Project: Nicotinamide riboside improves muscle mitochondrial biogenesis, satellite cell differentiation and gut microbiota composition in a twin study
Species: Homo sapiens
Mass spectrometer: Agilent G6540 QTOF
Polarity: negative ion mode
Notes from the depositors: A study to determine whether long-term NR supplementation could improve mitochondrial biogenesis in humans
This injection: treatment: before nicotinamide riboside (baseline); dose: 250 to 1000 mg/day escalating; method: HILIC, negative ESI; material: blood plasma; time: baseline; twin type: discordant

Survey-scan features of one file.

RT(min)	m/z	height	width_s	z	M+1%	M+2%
3.43	374.990	2.8e3	136	-	-	-
3.43	508.986	2.1e3	4	-	-	-
3.44	306.998	2.2e3	10	-	-	-
3.47	256.987	1.9e3	70	-	-	-
3.48	318.986	2.7e3	86	-	-	-
3.50	368.989	2.3e3	28	-	-	-
3.59	426.989	2.3e3	69	-	-	-
3.59	468.990	2.2e3	30	-	-	-
3.62	548.998	1.9e3	5	-	-	-
3.63	352.990	2.1e3	53	-	-	-
3.65	356.989	2.0e3	8	-	-	-
3.74	280.986	2.0e3	30	-	-	-
3.80	394.990	2.0e3	94	-	-	-
3.81	368.988	2.1e3	7	-	-	-
3.86	544.988	1.9e3	15	-	-	-
3.86	662.999	1.8e3	84	-	-	-
3.88	400.988	1.9e3	7	-	-	-
3.92	344.985	2.2e3	21	-	-	-
3.93	804.999	1.9e3	39	-	-	-
3.97	248.962	2.0e3	34	-	-	-
3.97	598.998	2.0e3	43	-	-	-
3.97	678.999	1.8e3	141	-	-	-
4.00	634.998	1.9e3	18	-	-	-
4.01	394.986	2.0e3	17	-	-	-
4.01	344.989	1.9e3	5	-	-	-
4.05	306.998	1.9e3	4	-	-	-
4.13	426.990	2.0e3	96	-	-	-
4.17	342.988	1.8e3	56	-	-	-
4.20	494.990	1.9e3	13	-	-	-
4.22	438.990	2.0e3	6	-	-	-
4.24	368.990	2.1e3	104	-	-	-
4.25	344.984	2.5e3	54	-	-	-
4.31	366.998	1.8e3	6	-	-	-
4.32	468.988	2.0e3	4	-	-	-
4.35	618.999	1.8e3	96	-	-	-
4.36	306.999	2.4e3	10	-	-	-
4.40	318.987	2.2e3	45	-	-	-
4.42	390.998	2.1e3	15	-	-	-
4.48	329.030	3.0e3	5	-	-	-
4.53	302.990	2.3e3	52	-	-	-
4.53	316.990	1.9e3	28	-	-	-
4.58	424.990	1.9e3	86	-	-	-
4.59	244.987	3.6e3	97	-	-	-
4.62	404.998	2.0e3	10	-	-	-
4.66	248.961	5.2e3	6	-	-	-
4.66	180.974	2.2e3	6	-	-	-
4.68	394.987	1.9e3	45	-	-	-
4.71	340.999	1.9e3	10	-	-	-
4.77	354.986	1.8e3	7	-	-	-
4.82	230.988	2.3e3	126	-	-	-
4.96	162.839	2.5e3	44	-	-	-
5.03	160.842	3.0e3	39	-	-	-
5.07	344.982	2.0e3	12	-	-	-
5.36	318.986	1.9e3	33	-	-	-
5.45	244.987	3.0e3	62	-	-	-
5.46	468.990	1.9e3	10	-	-	-
5.55	132.868	2.1e3	6	-	-	-
5.63	248.961	6.7e3	4	-	-	-
5.63	180.974	4.3e3	3	-	-	-
5.64	316.947	2.5e3	4	-	-	-
5.64	384.936	2.2e3	3	-	-	-
5.87	388.990	1.9e3	6	-	-	-
6.03	318.986	2.4e3	98	-	-	-
6.10	424.990	2.0e3	118	-	-	-
6.13	344.987	1.8e3	25	-	-	-
6.16	342.989	1.8e3	9	-	-	-
6.18	218.989	1.9e3	31	-	-	-
6.37	231.932	5.5e3	41	-	-	-
6.44	138.985	4.1e3	12	-	-	-
6.51	187.942	1.9e3	27	-	-	-
6.52	498.998	1.8e3	15	-	-	-
6.57	294.985	2.3e3	75	-	-	-
6.65	342.985	2.0e3	6	-	-	-
6.68	376.986	2.0e3	7	-	-	-
7.00	344.986	1.8e3	19	-	-	-
7.01	376.989	2.2e3	73	-	-	-
7.36	160.842	3.5e3	38	-	-	-
7.37	318.987	2.0e3	8	-	-	-
7.56	162.839	3.6e3	35	-	-	-
7.92	194.928	3.1e4	2	-	-	-
7.92	96.960	1.2e4	3	-	-	-
7.92	196.924	4.2e3	2	-	-	-
7.92	216.910	2.9e3	4	-	-	-
7.99	318.988	2.2e3	5	-	-	-
7.99	102.976	1.9e3	12	-	-	-
8.04	390.998	2.0e3	12	-	-	-
8.10	174.956	4.2e3	12	-	-	-
8.10	304.914	2.5e3	10	-	-	-
8.13	162.839	3.2e3	59	-	-	-
8.16	160.842	3.9e3	54	-	-	-
8.60	318.985	1.9e3	20	-	-	-
8.82	318.984	1.8e3	28	-	-	-
9.59	268.987	1.8e3	60	-	-	-
9.87	318.984	2.0e3	7	-	-	-
9.88	374.990	2.1e3	54	-	-	-
9.90	424.990	1.9e3	36	-	-	-
9.94	244.987	2.3e3	41	-	-	-
9.95	294.985	2.3e3	84	-	-	-
10.59	128.975	2.0e3	21	-	-	-
10.60	102.976	8.8e3	45	-	-	-
10.63	154.974	2.0e3	18	-	-	-
10.71	944.942	4.3e3	5	-	-	-
10.75	994.939	4.1e3	6	1	20	-
10.84	392.987	1.9e3	7	-	-	-
10.91	226.990	2.0e3	13	-	-	-
10.92	368.989	2.0e3	11	-	-	-
10.92	242.988	1.8e3	6	-	-	-
10.97	316.989	2.0e3	18	-	-	-
10.98	302.989	2.1e3	19	-	-	-
11.01	423.000	2.2e3	7	-	-	-
11.05	418.990	2.4e3	17	-	-	-
11.06	230.989	2.8e3	46	-	-	-
11.06	572.998	2.3e3	7	-	-	-
11.07	274.977	2.3e3	10	-	-	-
11.07	336.988	2.0e3	4	-	-	-
11.10	720.999	2.0e3	49	-	-	-
11.11	791.001	1.8e3	59	-	-	-
11.12	438.990	2.4e3	7	-	-	-
11.12	717.001	2.0e3	22	-	-	-
11.13	444.986	2.3e3	26	-	-	-
11.14	286.977	2.2e3	21	-	-	-
11.15	829.002	2.0e3	75	-	-	-
11.16	274.989	2.2e3	10	-	-	-
11.17	280.987	2.7e3	53	-	-	-
11.18	368.989	3.0e3	20	-	-	-
11.18	330.985	1.9e3	5	-	-	-
11.19	306.998	2.2e3	4	-	-	-
11.19	354.990	2.0e3	21	-	-	-
11.20	394.987	2.9e3	73	-	-	-
11.20	352.989	2.3e3	26	-	-	-
11.20	336.987	2.1e3	6	-	-	-
11.21	258.998	2.3e3	12	-	-	-
11.22	274.977	2.1e3	4	-	-	-
11.23	775.001	1.9e3	28	-	-	-
11.23	246.999	1.8e3	6	-	-	-
11.25	730.999	1.8e3	42	-	-	-
11.26	740.998	1.9e3	40	-	-	-
11.28	827.003	2.0e3	54	-	-	-
11.31	759.001	1.9e3	37	-	-	-
11.31	817.001	1.9e3	93	-	-	-
11.32	596.999	2.5e3	15	-	-	-
11.32	286.984	2.4e3	7	-	-	-
11.32	274.988	2.2e3	9	-	-	-
11.34	755.000	2.0e3	57	-	-	-
11.34	765.001	1.9e3	76	-	-	-
11.35	336.989	2.7e3	24	-	-	-
11.35	334.989	2.2e3	18	-	-	-
11.35	901.003	2.0e3	94	-	-	-
11.35	236.981	1.8e3	33	-	-	-
11.37	330.985	1.8e3	10	-	-	-
11.39	480.998	2.0e3	4	-	-	-
11.42	630.998	2.3e3	50	-	-	-
11.43	412.988	2.5e3	17	-	-	-
11.44	983.005	1.8e3	87	-	-	-
11.44	799.000	1.8e3	61	-	-	-
11.47	646.998	2.2e3	75	-	-	-
11.51	404.998	1.9e3	7	-	-	-
11.52	833.002	2.1e3	54	-	-	-
11.54	684.998	2.1e3	72	-	-	-
11.55	692.999	1.9e3	48	-	-	-
11.57	352.987	2.2e3	7	-	-	-
11.57	736.999	2.1e3	45	-	-	-
11.57	795.000	2.0e3	75	-	-	-
11.58	258.998	2.4e3	15	-	-	-
11.58	650.999	2.1e3	42	-	-	-
11.59	787.002	2.0e3	38	-	-	-
11.61	688.998	1.9e3	69	-	-	-
11.62	247.000	2.0e3	31	-	-	-
11.63	274.989	2.5e3	6	-	-	-
11.64	242.989	2.1e3	57	-	-	-
11.67	909.004	2.0e3	65	-	-	-
11.70	352.990	2.3e3	21	-	-	-
11.71	404.998	1.8e3	6	-	-	-
11.73	398.990	2.3e3	4	-	-	-
11.73	336.987	2.0e3	13	-	-	-
11.74	692.999	1.9e3	18	-	-	-
11.75	334.990	2.5e3	16	-	-	-
11.75	274.986	2.0e3	7	-	-	-
11.76	701.000	2.4e3	96	-	-	-
11.76	254.989	1.9e3	34	-	-	-
11.77	256.987	2.8e3	86	-	-	-
11.77	911.009	2.0e3	7	-	-	-
11.77	246.983	1.9e3	13	-	-	-
11.80	690.998	1.9e3	62	-	-	-
11.81	434.990	2.8e3	4	-	-	-
11.82	288.998	1.8e3	4	-	-	-
11.82	280.986	1.8e3	4	-	-	-
11.84	366.989	2.1e3	4	-	-	-
11.89	512.998	2.3e3	13	-	-	-
11.90	713.000	2.3e3	68	-	-	-
11.90	291.005	2.1e3	8	-	-	-
11.91	344.988	2.3e3	11	-	-	-
11.92	452.990	2.5e3	6	-	-	-
11.92	708.999	2.1e3	72	-	-	-
11.92	879.002	1.9e3	89	-	-	-
11.94	662.999	2.4e3	87	-	-	-
11.96	528.998	2.5e3	5	-	-	-
11.96	246.982	1.8e3	4	-	-	-
11.99	280.989	2.2e3	15	-	-	-
11.99	757.001	2.0e3	68	-	-	-
12.00	278.990	2.1e3	86	-	-	-
12.04	364.989	2.1e3	18	-	-	-
12.06	258.998	2.3e3	18	-	-	-
12.08	600.998	1.9e3	6	-	-	-
12.09	283.000	2.2e3	7	-	-	-
12.10	558.990	1.8e3	13	-	-	-
12.13	791.002	2.1e3	33	-	-	-
12.14	847.003	1.9e3	90	-	-	-
12.17	733.001	2.1e3	93	-	-	-
12.17	330.988	2.0e3	13	-	-	-
12.18	729.000	2.2e3	90	-	-	-
12.18	286.988	1.8e3	10	-	-	-
12.19	274.989	2.2e3	13	-	-	-
12.20	352.988	2.3e3	17	-	-	-
12.21	682.998	2.4e3	90	-	-	-
12.21	290.989	1.9e3	7	-	-	-
12.26	496.998	2.2e3	11	-	-	-
12.27	304.998	2.1e3	5	-	-	-
12.40	552.990	2.0e3	8	-	-	-
